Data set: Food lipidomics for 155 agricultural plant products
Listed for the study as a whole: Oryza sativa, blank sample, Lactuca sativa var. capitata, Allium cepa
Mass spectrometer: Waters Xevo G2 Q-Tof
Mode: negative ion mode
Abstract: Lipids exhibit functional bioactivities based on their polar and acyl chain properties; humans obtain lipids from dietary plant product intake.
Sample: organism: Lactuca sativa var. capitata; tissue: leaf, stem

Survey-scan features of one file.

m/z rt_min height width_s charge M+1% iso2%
624.566 4.72 8.3e2 3 - - -
670.561 4.72 7.7e2 3 1 58 -
826.553 4.73 6.8e2 3 - - -
197.809 4.73 7.0e2 4 - - -
815.567 4.73 5.7e2 10 1 73 -
826.553 4.76 5.8e2 2 - - -
912.613 4.78 1.3e3 4 - - -
741.549 4.78 1.2e3 5 - - -
794.570 4.78 1.1e3 9 - - -
768.559 4.78 2.2e3 5 - - -
850.623 4.79 2.6e3 5 1 60 68
860.650 4.80 5.8e3 4 1 49 17
814.644 4.80 2.6e3 4 1 57 26
795.580 4.80 8.8e2 4 - - -
903.655 4.81 3.3e3 5 1 66 22
938.625 4.81 1.7e3 6 1 59 30
924.699 4.81 6.6e2 5 - - -
928.659 4.81 5.8e2 3 - - -
886.666 4.82 9.6e3 5 1 49 19
876.637 4.82 5.7e3 6 1 83 56
954.654 4.82 7.9e2 4 - - -
913.612 4.82 6.8e2 6 1 38 -
840.661 4.83 4.0e3 4 1 60 21
925.684 4.84 6.5e2 5 1 88 -
178.843 4.85 2.7e3 7 - - -
180.839 4.85 1.1e3 7 - - -
182.834 4.86 6.1e2 2 - - -
857.618 4.86 6.0e2 7 - - -
1017.684 4.87 6.7e2 2 1 53 -
802.562 4.88 9.2e2 10 1 43 -
939.635 4.88 6.7e2 2 - - -
815.562 4.88 6.4e2 5 - - -
840.580 4.89 1.6e3 12 1 46 -
828.562 4.90 7.0e2 2 - - -
695.473 4.90 6.2e2 2 - - -
854.601 4.90 7.7e2 3 1 37 -
109.042 4.90 7.0e2 4 - - -
195.812 4.90 6.4e2 3 - - -
450.352 4.91 1.6e3 3 1 36 -
856.611 4.91 9.9e2 7 - - -
824.557 4.91 5.6e2 2 - - -
803.561 4.92 7.2e2 3 - - -
381.378 4.92 6.1e2 3 - - -
814.556 4.94 6.9e2 5 - - -
793.570 4.95 1.5e3 5 - - -
856.607 4.95 8.6e2 3 1 56 -
997.727 4.95 6.3e2 2 - - -
841.577 4.95 9.3e2 3 - - -
793.581 4.96 8.1e2 3 1 75 -
768.563 4.96 9.7e2 1 - - -
996.697 4.96 7.1e2 4 - - -
854.591 4.97 6.8e2 6 - - -
996.712 4.97 6.0e2 5 - - -
531.444 4.98 9.9e3 4 1 38 9
594.438 4.98 1.2e3 5 - - -
700.572 4.98 9.5e2 4 - - -
461.403 4.99 2.8e3 4 - - -
767.562 4.99 1.3e3 6 - - -
809.593 5.02 1.6e3 4 - - -
841.593 5.02 5.9e2 2 - - -
768.572 5.02 5.8e2 4 - - -
768.557 5.03 6.8e2 4 - - -
890.652 5.03 1.0e3 3 - - -
781.578 5.03 9.7e2 6 - - -
906.555 5.03 7.2e2 3 1 37 -
1069.717 5.03 6.5e2 2 - - -
808.589 5.03 3.4e3 5 - - -
953.527 5.03 8.8e2 3 - - -
840.579 5.04 1.2e3 6 - - -
900.683 5.04 8.5e2 5 1 74 -
874.664 5.04 1.1e3 3 1 56 -
782.578 5.04 1.0e3 5 - - -
891.654 5.04 9.6e2 6 1 67 -
864.635 5.04 7.9e2 4 - - -
772.583 5.05 6.1e2 2 1 29 -
770.575 5.06 3.1e3 6 - - -
953.538 5.06 1.3e3 2 - - -
843.602 5.06 7.4e2 2 - - -
503.411 5.06 3.8e3 4 1 35 6
504.415 5.06 1.2e3 5 - - -
814.570 5.06 6.3e2 1 1 67 -
771.578 5.07 1.9e3 4 - - -
796.590 5.08 2.2e3 6 1 58 -
866.615 5.08 6.0e2 2 - - -
868.596 5.11 6.5e2 3 - - -
533.459 5.11 1.5e3 5 1 56 -
858.618 5.12 9.0e2 2 - - -
860.641 5.12 6.2e2 2 1 67 35
842.593 5.12 1.6e3 7 - - -
180.840 5.13 1.1e3 8 - - -
609.559 5.13 2.5e3 4 1 47 8
843.601 5.15 1.0e3 6 - - -
858.632 5.15 9.8e2 3 - - -
750.562 5.16 1.1e3 3 1 58 -
689.567 5.16 2.3e3 5 - - -
715.587 5.17 6.3e3 4 1 42 20
688.569 5.17 6.0e3 4 1 38 38
698.598 5.17 5.7e3 4 1 45 -
652.590 5.17 3.6e3 4 1 54 10
197.810 5.17 7.2e2 9 - - -
395.391 5.18 6.1e3 4 1 25 -
776.579 5.18 6.0e2 5 - - -
1547.126 5.18 5.7e2 4 - - -
724.613 5.20 5.1e3 5 1 35 13
1287.924 5.20 3.1e3 5 1 103 67
741.601 5.20 3.0e3 5 1 71 9
678.610 5.20 2.6e3 4 1 40 12
714.582 5.20 2.5e3 6 - - -
963.557 5.20 7.4e2 4 - - -
954.529 5.22 2.8e3 7 1 63 47
678.602 5.22 2.6e3 5 1 39 12
1571.140 5.22 1.3e3 4 1 97 73
180.841 5.22 8.1e2 5 - - -
937.536 5.23 8.6e4 6 1 78 43
951.550 5.23 2.2e3 6 1 81 42
977.557 5.23 1.5e3 7 1 50 42
927.502 5.23 1.1e3 9 1 87 80
987.558 5.24 1.1e3 6 1 91 -
1003.563 5.24 6.1e2 7 1 61 -
822.604 5.26 2.7e3 6 1 55 -
975.562 5.26 2.2e3 8 - - -
796.591 5.26 1.8e3 10 1 58 -
769.580 5.26 1.0e3 11 - - -
888.679 5.27 3.5e3 6 1 70 25
180.839 5.27 1.2e3 5 - - -
905.664 5.29 1.9e3 5 - - -
906.680 5.29 9.0e2 6 - - -
914.702 5.29 6.6e2 7 1 58 -
878.653 5.29 2.1e3 5 1 73 56
842.670 5.29 1.7e3 6 1 44 -
1046.706 5.29 1.0e3 3 - - -
795.588 5.29 8.3e2 9 - - -
1071.725 5.30 9.3e2 4 1 69 -
940.644 5.30 6.4e2 5 1 63 -
770.587 5.31 6.2e2 6 - - -
810.603 5.32 3.9e3 6 - - -
811.608 5.34 2.1e3 6 1 29 -
843.592 5.35 1.1e3 1 - - -
939.530 5.36 1.2e3 1 - - -
884.638 5.36 6.3e2 3 - - -
910.652 5.37 9.0e2 6 1 64 -
180.842 5.37 7.4e2 4 - - -
842.594 5.38 1.4e3 10 - - -
717.601 5.38 8.8e2 3 - - -
195.812 5.39 5.6e2 6 - - -
180.840 5.39 1.6e3 5 - - -
700.596 5.39 1.1e3 1 - - -
743.617 5.40 7.1e2 3 - - -
197.808 5.40 8.7e2 1 - - -
178.842 5.41 3.0e3 6 - - -
701.577 5.41 6.6e2 1 - - -
843.596 5.41 9.0e2 3 - - -
705.587 5.41 7.9e2 2 - - -
702.581 5.42 4.2e3 4 1 41 -
699.592 5.42 2.6e3 4 1 72 -
755.618 5.42 2.0e3 3 - - -
672.570 5.42 2.0e3 3 1 36 -
698.591 5.42 1.6e3 5 - - -
974.719 5.42 1.1e3 4 1 55 -
729.599 5.42 4.1e3 4 1 54 -
728.597 5.42 2.3e3 5 - - -
725.605 5.42 2.2e3 4 1 72 27
176.844 5.42 1.9e3 6 - - -
667.604 5.42 8.0e2 2 - - -
790.591 5.43 6.1e2 5 - - -
682.600 5.43 2.4e3 4 1 46 -
756.623 5.43 1.1e3 3 - - -
739.627 5.43 9.2e2 4 - - -
797.581 5.43 5.8e2 2 - - -
712.610 5.44 2.7e3 5 1 50 -
704.580 5.44 1.1e3 3 - - -
868.613 5.44 8.1e2 6 - - -
197.812 5.44 5.9e2 5 - - -
795.596 5.44 1.2e3 4 - - -
732.613 5.44 6.2e2 2 - - -
708.614 5.44 4.1e3 4 1 44 12
765.608 5.44 6.3e2 2 - - -
738.629 5.45 2.1e3 4 - - -
1000.739 5.46 1.2e3 4 1 70 -
811.604 5.48 8.0e2 6 - - -
559.475 5.49 2.1e4 5 1 45 8
622.473 5.49 2.0e3 5 1 65 -
867.627 5.49 1.1e3 7 - - -
836.621 5.49 9.3e2 4 1 50 -
1071.724 5.49 6.4e2 6 - - -
489.429 5.51 7.4e2 4 - - -
879.640 5.52 2.0e3 5 1 51 28
922.588 5.52 5.8e2 5 1 65 -
824.617 5.54 1.0e4 8 1 60 18
798.601 5.54 6.2e3 7 1 51 18
879.631 5.54 1.4e3 6 1 72 39
937.531 5.55 3.7e3 6 1 52 36
940.554 5.56 6.0e2 6 - - -
531.439 5.56 5.8e2 5 - - -
870.620 5.59 6.4e2 5 - - -
887.634 5.60 7.3e2 2 - - -
842.601 5.61 8.0e2 7 - - -
180.841 5.61 7.9e2 14 - - -
561.489 5.62 1.0e3 5 1 28 -
871.622 5.64 2.0e3 4 1 47 33
